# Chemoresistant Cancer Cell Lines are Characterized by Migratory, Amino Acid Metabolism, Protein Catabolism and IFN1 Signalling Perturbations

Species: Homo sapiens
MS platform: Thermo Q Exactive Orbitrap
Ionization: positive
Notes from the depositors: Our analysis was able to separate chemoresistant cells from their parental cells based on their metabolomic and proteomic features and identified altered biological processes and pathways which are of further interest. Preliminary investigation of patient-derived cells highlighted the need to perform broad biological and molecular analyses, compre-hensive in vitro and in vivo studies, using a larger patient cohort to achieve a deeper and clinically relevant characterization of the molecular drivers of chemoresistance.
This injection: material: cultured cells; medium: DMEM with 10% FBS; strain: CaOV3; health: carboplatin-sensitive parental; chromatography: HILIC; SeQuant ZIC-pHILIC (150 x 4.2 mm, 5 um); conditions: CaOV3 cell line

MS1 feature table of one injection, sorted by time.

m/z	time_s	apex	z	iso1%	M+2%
298.097	355	3.6e6	-	-	-
123.064	355	1.1e6	-	-	-
85.029	356	1.9e6	-	-	-
145.028	358	1.0e6	-	-	-
162.058	358	9.9e5	-	-	-
124.053	359	1.5e6	-	-	-
242.100	360	2.9e6	-	-	-
145.001	360	1.4e6	-	-	-
281.820	362	3.1e6	-	-	-
374.749	362	1.5e6	-	-	-
294.155	363	1.7e6	-	-	-
181.108	363	1.7e6	-	-	-
130.159	363	1.1e6	-	-	-
198.088	365	1.5e6	-	-	-
369.300	366	2.0e6	-	-	-
144.966	367	1.6e6	-	-	-
85.029	367	1.2e6	-	-	-
220.191	368	5.7e6	-	-	-
184.061	368	1.4e6	-	-	-
146.993	368	1.0e6	-	-	-
323.851	369	3.5e6	-	-	-
417.775	372	5.7e6	-	-	-
409.293	373	1.5e6	-	-	-
186.157	379	1.2e6	-	-	-
145.005	382	1.3e6	-	-	-
327.847	382	2.2e6	-	-	-
145.001	383	1.7e6	-	-	-
144.967	383	1.5e6	-	-	-
587.489	384	2.1e6	-	-	-
144.959	384	1.0e6	-	-	-
430.261	385	2.3e6	-	-	-
558.454	387	3.3e6	1	36	-
400.244	388	2.8e6	-	-	-
585.489	389	1.6e6	-	-	-
372.750	390	1.9e6	-	-	-
503.714	390	1.5e6	-	-	-
772.621	390	1.3e6	-	-	-
276.196	392	1.6e6	-	-	-
416.779	393	1.9e6	-	-	-
145.001	394	1.6e6	-	-	-
144.967	394	1.5e6	-	-	-
682.574	399	2.2e6	-	-	-
419.773	399	1.2e6	-	-	-
586.486	400	5.5e6	-	-	-
593.642	400	4.5e6	1	16	-
591.644	400	4.0e6	-	-	-
557.457	400	1.1e6	-	-	-
508.706	402	1.3e6	-	-	-
597.639	403	1.1e6	-	-	-
288.253	407	1.9e6	-	-	-
362.271	407	1.0e6	-	-	-
257.150	408	2.3e6	-	-	-
684.572	408	1.6e6	-	-	-
497.343	408	1.1e6	-	-	-
383.218	409	2.0e6	-	-	-
686.570	411	9.7e5	-	-	-
589.646	411	1.8e6	-	-	-
144.994	411	1.4e6	-	-	-
506.708	413	4.8e6	1	13	-
414.310	413	1.2e6	-	-	-
370.295	414	1.7e6	-	-	-
771.506	415	1.2e6	-	-	-
345.245	415	1.1e6	-	-	-
449.348	415	1.0e6	-	-	-
500.713	416	5.3e6	-	-	-
430.334	418	6.1e6	1	28	-
167.143	418	4.9e6	-	-	-
413.307	418	4.4e6	-	-	-
203.164	418	4.1e6	-	-	-
448.344	418	3.4e6	-	-	-
149.133	418	1.9e6	-	-	-
429.337	418	1.9e6	-	-	-
395.297	418	1.1e6	-	-	-
370.753	419	1.3e6	-	-	-
447.348	419	1.1e6	-	-	-
259.220	419	9.7e5	-	-	-
412.311	420	1.4e6	-	-	-
496.340	421	4.1e6	-	-	-
475.326	421	3.0e6	-	-	-
595.640	422	3.2e6	-	-	-
505.712	422	1.5e6	-	-	-
453.448	422	1.2e6	-	-	-
494.325	423	2.7e6	-	-	-
480.309	423	1.9e6	-	-	-
305.105	423	1.4e6	-	-	-
524.298	423	1.3e6	-	-	-
387.249	424	6.6e6	1	28	-
226.180	424	2.0e6	-	-	-
113.335	424	1.4e6	-	-	-
256.165	424	9.9e5	-	-	-
300.290	424	9.8e5	-	-	-
244.191	425	3.3e6	-	-	-
243.088	425	2.2e6	-	-	-
467.349	425	1.1e6	-	-	-
454.848	425	1.1e6	-	-	-
239.139	426	3.6e6	-	-	-
701.493	426	2.3e6	-	-	-
905.679	426	1.6e6	1	61	-
195.123	426	1.4e6	-	-	-
276.728	426	1.1e6	-	-	-
